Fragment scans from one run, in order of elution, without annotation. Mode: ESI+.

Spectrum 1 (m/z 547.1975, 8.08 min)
Masse 195.0928 Int. 4; Masse 203.2252 Int. 7; Masse 217.0844 Int. 5; Masse 233.0617 Int. 12; Masse 233.0800 Int. 20; Masse 233.1086 Int. 5; Masse 234.0893 Int. 10; Masse 255.2551 Int. 10; Masse 335.1858 Int. 5; Masse 337.1063 Int. 100; Masse 338.1080 Int. 26; Masse 339.0868 Int. 12; Masse 341.0381 Int. 4; Masse 365.1216 Int. 7; Masse 408.3563 Int. 7; Masse 424.0294 Int. 3; Masse 529.3551 Int. 8

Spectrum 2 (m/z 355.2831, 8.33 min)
Masse 98.9339 Int. 4; Masse 101.0058 Int. 11; Masse 109.1014 Int. 14; Masse 111.1097 Int. 11; Masse 172.0340 Int. 10; Masse 187.9858 Int. 7; Masse 220.8589 Int. 12; Masse 222.1674 Int. 4; Masse 240.0468 Int. 8; Masse 248.8439 Int. 4; Masse 288.0769 Int. 8; Masse 313.2867 Int. 9; Masse 331.2752 Int. 4; Masse 331.3024 Int. 5; Masse 332.0115 Int. 6; Masse 332.2945 Int. 6; Masse 334.0796 Int. 4; Masse 351.8103 Int. 10; Masse 353.2554 Int. 8; Masse 353.3764 Int. 8; Masse 355.2824 Int. 100

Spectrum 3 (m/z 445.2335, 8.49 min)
Masse 177.0188 Int. 14; Masse 179.0482 Int. 9; Masse 185.0111 Int. 16; Masse 233.0698 Int. 9; Masse 259.0321 Int. 6; Masse 271.1240 Int. 13; Masse 287.1194 Int. 5; Masse 307.0913 Int. 11; Masse 315.0978 Int. 17; Masse 315.2314 Int. 10; Masse 331.8007 Int. 5; Masse 333.0963 Int. 13; Masse 345.1832 Int. 8; Masse 389.1657 Int. 18; Masse 398.8652 Int. 5; Masse 425.3239 Int. 17; Masse 443.3329 Int. 31; Masse 445.2388 Int. 100

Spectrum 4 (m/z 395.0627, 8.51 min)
Masse 95.0882 Int. 19; Masse 101.9349 Int. 7; Masse 148.9715 Int. 19; Masse 208.1796 Int. 6; Masse 255.0377 Int. 13; Masse 258.9401 Int. 13; Masse 297.0984 Int. 16; Masse 337.0218 Int. 13; Masse 337.0685 Int. 13; Masse 337.1063 Int. 100; Masse 338.0623 Int. 10; Masse 338.1024 Int. 14; Masse 338.1295 Int. 36; Masse 339.1004 Int. 12; Masse 342.3193 Int. 6; Masse 352.7562 Int. 8; Masse 393.1316 Int. 11; Masse 393.2492 Int. 14; Masse 393.2914 Int. 18

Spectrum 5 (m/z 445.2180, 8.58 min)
Masse 107.9644 Int. 62; Masse 159.0174 Int. 49; Masse 233.0607 Int. 57; Masse 270.1194 Int. 19; Masse 388.7832 Int. 17; Masse 389.1789 Int. 42; Masse 401.9785 Int. 63; Masse 428.4136 Int. 24; Masse 437.3583 Int. 17; Masse 442.3305 Int. 21; Masse 443.1735 Int. 46; Masse 443.3328 Int. 100

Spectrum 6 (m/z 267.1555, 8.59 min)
Masse 199.0138 Int. 71; Masse 200.9482 Int. 76; Masse 211.0777 Int. 100

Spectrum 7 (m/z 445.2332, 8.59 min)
Masse 101.0629 Int. 10; Masse 179.0737 Int. 12; Masse 250.1674 Int. 10; Masse 259.0351 Int. 12; Masse 267.1835 Int. 5; Masse 276.9583 Int. 5; Masse 287.0071 Int. 14; Masse 315.0484 Int. 11; Masse 315.1058 Int. 9; Masse 343.1657 Int. 17; Masse 345.1884 Int. 13; Masse 371.1586 Int. 8; Masse 389.1314 Int. 18; Masse 389.1794 Int. 4; Masse 407.0950 Int. 11; Masse 430.0671 Int. 11; Masse 430.1390 Int. 5; Masse 443.2831 Int. 12; Masse 443.3209 Int. 47; Masse 445.2284 Int. 100

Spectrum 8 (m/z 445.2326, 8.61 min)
Masse 180.0337 Int. 19; Masse 223.0635 Int. 17; Masse 283.0268 Int. 6; Masse 315.0254 Int. 23; Masse 315.0921 Int. 17; Masse 345.1279 Int. 11; Masse 389.1272 Int. 18; Masse 389.1859 Int. 11; Masse 443.3059 Int. 14; Masse 443.3388 Int. 15; Masse 445.2277 Int. 100

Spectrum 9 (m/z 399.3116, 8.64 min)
Masse 129.0565 Int. 63; Masse 206.0526 Int. 44; Masse 233.1206 Int. 43; Masse 303.0558 Int. 63; Masse 337.1042 Int. 100; Masse 338.1070 Int. 33; Masse 350.7635 Int. 48; Masse 397.0329 Int. 36; Masse 397.2735 Int. 69; Masse 397.3142 Int. 44

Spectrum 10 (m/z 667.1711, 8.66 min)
Masse 167.0600 Int. 29; Masse 207.0221 Int. 23; Masse 223.0660 Int. 27; Masse 233.1701 Int. 24; Masse 239.0852 Int. 29; Masse 240.1064 Int. 22; Masse 264.2708 Int. 16; Masse 303.1991 Int. 27; Masse 314.1055 Int. 21; Masse 325.1664 Int. 16; Masse 337.1000 Int. 37; Masse 351.0929 Int. 18; Masse 352.2160 Int. 22; Masse 356.0706 Int. 16; Masse 358.9723 Int. 29; Masse 359.0272 Int. 68; Masse 365.1322 Int. 71; Masse 366.1322 Int. 19; Masse 373.0915 Int. 17; Masse 425.0993 Int. 18; Masse 428.9865 Int. 19; Masse 429.0905 Int. 100; Masse 430.0779 Int. 17; Masse 430.1073 Int. 41; Masse 448.0990 Int. 24; Masse 449.1021 Int. 18; Masse 530.9842 Int. 23; Masse 663.5289 Int. 21

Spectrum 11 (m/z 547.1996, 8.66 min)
Masse 101.9424 Int. 10; Masse 113.1304 Int. 17; Masse 193.0121 Int. 14; Masse 211.0266 Int. 11; Masse 233.0415 Int. 7; Masse 233.0932 Int. 17; Masse 293.2904 Int. 5; Masse 305.1493 Int. 10; Masse 337.0280 Int. 10; Masse 337.1014 Int. 100; Masse 337.7128 Int. 4; Masse 338.0766 Int. 43; Masse 338.1097 Int. 22; Masse 339.1057 Int. 9; Masse 433.0779 Int. 5; Masse 545.3985 Int. 12

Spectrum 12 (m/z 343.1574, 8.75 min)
Masse 97.0234 Int. 6; Masse 105.0322 Int. 17; Masse 106.0349 Int. 10; Masse 163.0429 Int. 11; Masse 163.0761 Int. 100; Masse 164.0234 Int. 6; Masse 164.0819 Int. 17; Masse 221.9975 Int. 6; Masse 259.7080 Int. 3; Masse 341.1970 Int. 7; Masse 341.2667 Int. 6; Masse 341.3069 Int. 4

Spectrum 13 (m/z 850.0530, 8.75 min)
Masse 175.1351 Int. 20; Masse 191.1316 Int. 21; Masse 215.1681 Int. 24; Masse 218.1871 Int. 20; Masse 219.9166 Int. 24; Masse 227.9311 Int. 24; Masse 230.9375 Int. 32; Masse 233.1603 Int. 27; Masse 265.2029 Int. 26; Masse 267.1815 Int. 21; Masse 278.2474 Int. 35; Masse 281.2284 Int. 25; Masse 319.9367 Int. 25; Masse 337.0844 Int. 23; Masse 365.1212 Int. 22; Masse 365.1514 Int. 27; Masse 496.8159 Int. 21; Masse 523.9320 Int. 34; Masse 577.4435 Int. 20; Masse 605.2914 Int. 27; Masse 607.3745 Int. 23; Masse 635.9809 Int. 22; Masse 735.5005 Int. 31; Masse 796.5346 Int. 20; Masse 807.8899 Int. 29; Masse 807.9549 Int. 39; Masse 808.0125 Int. 100; Masse 809.0001 Int. 25

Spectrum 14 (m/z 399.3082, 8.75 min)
Masse 161.8194 Int. 4; Masse 197.1256 Int. 11; Masse 337.2670 Int. 5; Masse 338.0736 Int. 15; Masse 339.1263 Int. 10; Masse 340.2502 Int. 8; Masse 397.0411 Int. 12; Masse 397.2847 Int. 13; Masse 397.3601 Int. 5; Masse 399.3085 Int. 100

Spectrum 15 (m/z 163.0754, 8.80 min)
Masse 162.0963 Int. 16; Masse 162.8839 Int. 10; Masse 163.0569 Int. 24; Masse 163.0777 Int. 100; Masse 163.1091 Int. 5

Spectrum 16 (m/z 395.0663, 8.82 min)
Masse 107.0814 Int. 20; Masse 251.0660 Int. 21; Masse 269.0800 Int. 5; Masse 320.8510 Int. 7; Masse 337.0393 Int. 44; Masse 337.0950 Int. 100; Masse 338.0931 Int. 20; Masse 395.0710 Int. 15

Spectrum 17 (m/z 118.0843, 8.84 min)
Masse 76.0425 Int. 100

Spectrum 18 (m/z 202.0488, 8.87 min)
Masse 170.1196 Int. 6; Masse 196.9642 Int. 16; Masse 202.0486 Int. 100

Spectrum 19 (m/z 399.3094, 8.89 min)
Masse 186.0717 Int. 15; Masse 251.1063 Int. 12; Masse 337.1034 Int. 7; Masse 338.1121 Int. 14; Masse 351.8420 Int. 9; Masse 359.1863 Int. 9; Masse 397.3142 Int. 7; Masse 399.3129 Int. 100

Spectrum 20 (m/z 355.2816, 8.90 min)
Masse 113.0733 Int. 6; Masse 218.0819 Int. 4; Masse 353.1821 Int. 4; Masse 353.2183 Int. 5; Masse 355.2798 Int. 100

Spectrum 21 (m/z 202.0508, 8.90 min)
Masse 182.0379 Int. 10; Masse 188.9664 Int. 13; Masse 202.0489 Int. 100

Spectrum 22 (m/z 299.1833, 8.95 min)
Masse 167.1149 Int. 60; Masse 241.0651 Int. 100; Masse 247.2277 Int. 49; Masse 253.0965 Int. 47; Masse 259.8964 Int. 87; Masse 265.1743 Int. 92; Masse 296.0351 Int. 81

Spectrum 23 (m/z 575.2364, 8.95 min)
Masse 176.1335 Int. 9; Masse 233.0570 Int. 8; Masse 261.1162 Int. 24; Masse 262.1029 Int. 16; Masse 277.0175 Int. 7; Masse 291.1968 Int. 11; Masse 305.0741 Int. 6; Masse 337.0451 Int. 5; Masse 337.0865 Int. 41; Masse 337.1142 Int. 43; Masse 337.1620 Int. 2; Masse 338.1094 Int. 13; Masse 365.1408 Int. 100; Masse 366.0571 Int. 5; Masse 367.1177 Int. 7; Masse 378.7981 Int. 4; Masse 451.0780 Int. 3; Masse 529.1241 Int. 3; Masse 537.2234 Int. 4; Masse 573.1624 Int. 6; Masse 573.4902 Int. 6

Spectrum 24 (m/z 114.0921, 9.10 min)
Masse 78.7715 Int. 16; Masse 114.0932 Int. 100

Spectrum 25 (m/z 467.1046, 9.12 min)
Masse 81.0625 Int. 21; Masse 190.0149 Int. 55; Masse 212.2390 Int. 100; Masse 223.0810 Int. 40; Masse 233.2925 Int. 23; Masse 323.1357 Int. 38; Masse 423.9852 Int. 13; Masse 449.1119 Int. 43; Masse 465.2387 Int. 43

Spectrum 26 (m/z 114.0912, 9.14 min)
Masse 90.9510 Int. 14; Masse 114.0933 Int. 100

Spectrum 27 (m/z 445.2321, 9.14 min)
Masse 162.1684 Int. 15; Masse 223.0525 Int. 47; Masse 278.8384 Int. 11; Masse 287.1173 Int. 21; Masse 294.9215 Int. 15; Masse 315.0983 Int. 100; Masse 317.0845 Int. 22; Masse 333.1029 Int. 27; Masse 338.1165 Int. 66; Masse 389.0848 Int. 46; Masse 389.1269 Int. 45; Masse 389.1650 Int. 94; Masse 399.1947 Int. 48; Masse 431.0800 Int. 21; Masse 432.0697 Int. 27; Masse 443.1400 Int. 32; Masse 443.2863 Int. 28; Masse 443.3245 Int. 44; Masse 443.3545 Int. 35

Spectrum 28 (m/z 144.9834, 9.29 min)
Masse 116.9524 Int. 13; Masse 117.9504 Int. 10; Masse 121.9613 Int. 88; Masse 144.9805 Int. 100

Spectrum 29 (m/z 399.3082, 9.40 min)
Masse 83.0541 Int. 52; Masse 84.1087 Int. 17; Masse 190.8474 Int. 45; Masse 245.2138 Int. 50; Masse 299.1654 Int. 26; Masse 323.1401 Int. 38; Masse 327.1962 Int. 32; Masse 337.0966 Int. 100; Masse 339.1076 Int. 46; Masse 367.1893 Int. 36; Masse 397.2711 Int. 61; Masse 397.3196 Int. 55; Masse 397.4278 Int. 37

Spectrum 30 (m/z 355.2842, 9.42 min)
Masse 162.8282 Int. 48; Masse 217.0906 Int. 95; Masse 226.9610 Int. 100; Masse 240.0721 Int. 71; Masse 318.2180 Int. 88; Masse 331.3173 Int. 56; Masse 353.1210 Int. 64; Masse 353.2221 Int. 45

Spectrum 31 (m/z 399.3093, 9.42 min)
Masse 100.1136 Int. 39; Masse 168.0661 Int. 47; Masse 293.2843 Int. 100; Masse 295.1147 Int. 74; Masse 309.0862 Int. 92; Masse 337.0602 Int. 56; Masse 339.1224 Int. 39; Masse 339.1524 Int. 49; Masse 397.3033 Int. 91

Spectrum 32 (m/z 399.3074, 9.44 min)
Masse 233.0764 Int. 18; Masse 299.1644 Int. 24; Masse 321.3115 Int. 5; Masse 337.0469 Int. 12; Masse 337.0945 Int. 11; Masse 338.1019 Int. 19; Masse 376.7163 Int. 21; Masse 396.1650 Int. 4; Masse 399.3120 Int. 100

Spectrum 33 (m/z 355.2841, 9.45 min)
Masse 84.0803 Int. 9; Masse 186.0645 Int. 8; Masse 190.0990 Int. 7; Masse 212.0063 Int. 5; Masse 352.1413 Int. 3; Masse 353.0985 Int. 2; Masse 355.2821 Int. 100

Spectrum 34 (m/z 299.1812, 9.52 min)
Masse 95.0853 Int. 22; Masse 184.1364 Int. 19; Masse 253.1468 Int. 11; Masse 253.1674 Int. 17; Masse 253.1833 Int. 15; Masse 281.0258 Int. 18; Masse 299.1840 Int. 100

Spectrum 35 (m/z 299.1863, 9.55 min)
Masse 233.0554 Int. 66; Masse 243.2063 Int. 41; Masse 255.1614 Int. 75; Masse 279.2142 Int. 100

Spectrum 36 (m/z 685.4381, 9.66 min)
Masse 101.0983 Int. 4; Masse 287.1894 Int. 4; Masse 309.2638 Int. 3; Masse 337.0679 Int. 4; Masse 337.0983 Int. 8; Masse 339.0790 Int. 3; Masse 365.1308 Int. 4; Masse 366.1437 Int. 3; Masse 368.1253 Int. 3; Masse 369.2081 Int. 3; Masse 369.2628 Int. 3; Masse 370.2657 Int. 3; Masse 375.0798 Int. 3; Masse 393.2475 Int. 3; Masse 439.2075 Int. 6; Masse 445.2258 Int. 3; Masse 461.1669 Int. 4; Masse 487.2770 Int. 2; Masse 496.2780 Int. 2; Masse 513.2609 Int. 4; Masse 625.3845 Int. 3; Masse 626.4270 Int. 2; Masse 665.5828 Int. 3; Masse 681.6971 Int. 4; Masse 682.2095 Int. 2; Masse 683.3909 Int. 3; Masse 683.5692 Int. 4; Masse 685.4340 Int. 100

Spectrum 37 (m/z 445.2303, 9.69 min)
Masse 82.9958 Int. 24; Masse 102.0836 Int. 26; Masse 163.0697 Int. 21; Masse 179.0538 Int. 26; Masse 179.0766 Int. 20; Masse 180.0475 Int. 19; Masse 230.9174 Int. 18; Masse 259.0049 Int. 19; Masse 313.0130 Int. 13; Masse 315.1002 Int. 35; Masse 333.1082 Int. 17; Masse 359.0134 Int. 26; Masse 371.1008 Int. 13; Masse 371.1695 Int. 14; Masse 389.1579 Int. 18; Masse 437.7310 Int. 8; Masse 441.6871 Int. 12; Masse 443.3257 Int. 100

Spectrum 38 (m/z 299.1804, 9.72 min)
Masse 107.0774 Int. 11; Masse 137.1374 Int. 12; Masse 140.1665 Int. 3; Masse 158.8578 Int. 3; Masse 175.1106 Int. 9; Masse 201.1288 Int. 8; Masse 219.1566 Int. 9; Masse 245.2380 Int. 6; Masse 254.1865 Int. 8; Masse 276.9824 Int. 7; Masse 288.1287 Int. 3; Masse 297.1382 Int. 9; Masse 297.2291 Int. 6; Masse 299.1809 Int. 100

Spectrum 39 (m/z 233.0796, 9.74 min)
Masse 232.2590 Int. 12; Masse 233.0820 Int. 100

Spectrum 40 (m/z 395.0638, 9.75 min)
Masse 124.0857 Int. 17; Masse 133.0925 Int. 8; Masse 171.0043 Int. 9; Masse 209.0917 Int. 8; Masse 257.2155 Int. 4; Masse 335.2717 Int. 14; Masse 335.3036 Int. 9; Masse 337.0070 Int. 8; Masse 337.0616 Int. 17; Masse 337.0988 Int. 100; Masse 338.0789 Int. 26; Masse 338.1182 Int. 8; Masse 339.0821 Int. 13; Masse 361.1665 Int. 10; Masse 372.2158 Int. 9; Masse 377.3343 Int. 6; Masse 378.3327 Int. 8; Masse 393.2190 Int. 11

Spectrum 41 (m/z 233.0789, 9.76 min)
Masse 192.1300 Int. 100

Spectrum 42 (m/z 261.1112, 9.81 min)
Masse 259.0989 Int. 4; Masse 261.1110 Int. 100

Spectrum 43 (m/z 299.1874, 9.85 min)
Masse 123.1047 Int. 12; Masse 132.9850 Int. 11; Masse 253.1628 Int. 11; Masse 299.1882 Int. 100

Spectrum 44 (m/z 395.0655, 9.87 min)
Masse 80.9407 Int. 9; Masse 121.0698 Int. 6; Masse 133.0839 Int. 5; Masse 152.0531 Int. 10; Masse 163.0822 Int. 17; Masse 187.1659 Int. 5; Masse 226.9568 Int. 8; Masse 331.1886 Int. 14; Masse 337.0968 Int. 100; Masse 337.8415 Int. 5; Masse 338.1154 Int. 25; Masse 354.1711 Int. 14; Masse 375.2142 Int. 10; Masse 378.3863 Int. 6; Masse 380.7328 Int. 5; Masse 393.2837 Int. 13

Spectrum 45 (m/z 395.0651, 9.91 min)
Masse 129.9901 Int. 29; Masse 151.0764 Int. 18; Masse 158.9665 Int. 18; Masse 191.8869 Int. 18; Masse 200.9685 Int. 30; Masse 226.9454 Int. 53; Masse 250.9203 Int. 5; Masse 273.1892 Int. 7; Masse 281.1395 Int. 15; Masse 292.9864 Int. 7; Masse 323.2084 Int. 12; Masse 327.2145 Int. 19; Masse 334.8965 Int. 16; Masse 337.0563 Int. 17; Masse 337.1120 Int. 100; Masse 347.4316 Int. 8; Masse 348.9065 Int. 27; Masse 375.1401 Int. 21; Masse 390.2473 Int. 7; Masse 393.2538 Int. 6

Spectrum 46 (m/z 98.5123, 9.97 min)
Masse 77.9959 Int. 100; Masse 85.9976 Int. 82; Masse 87.0046 Int. 93; Masse 90.9553 Int. 64; Masse 92.9480 Int. 58

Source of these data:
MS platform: maXis
Run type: blank
Method: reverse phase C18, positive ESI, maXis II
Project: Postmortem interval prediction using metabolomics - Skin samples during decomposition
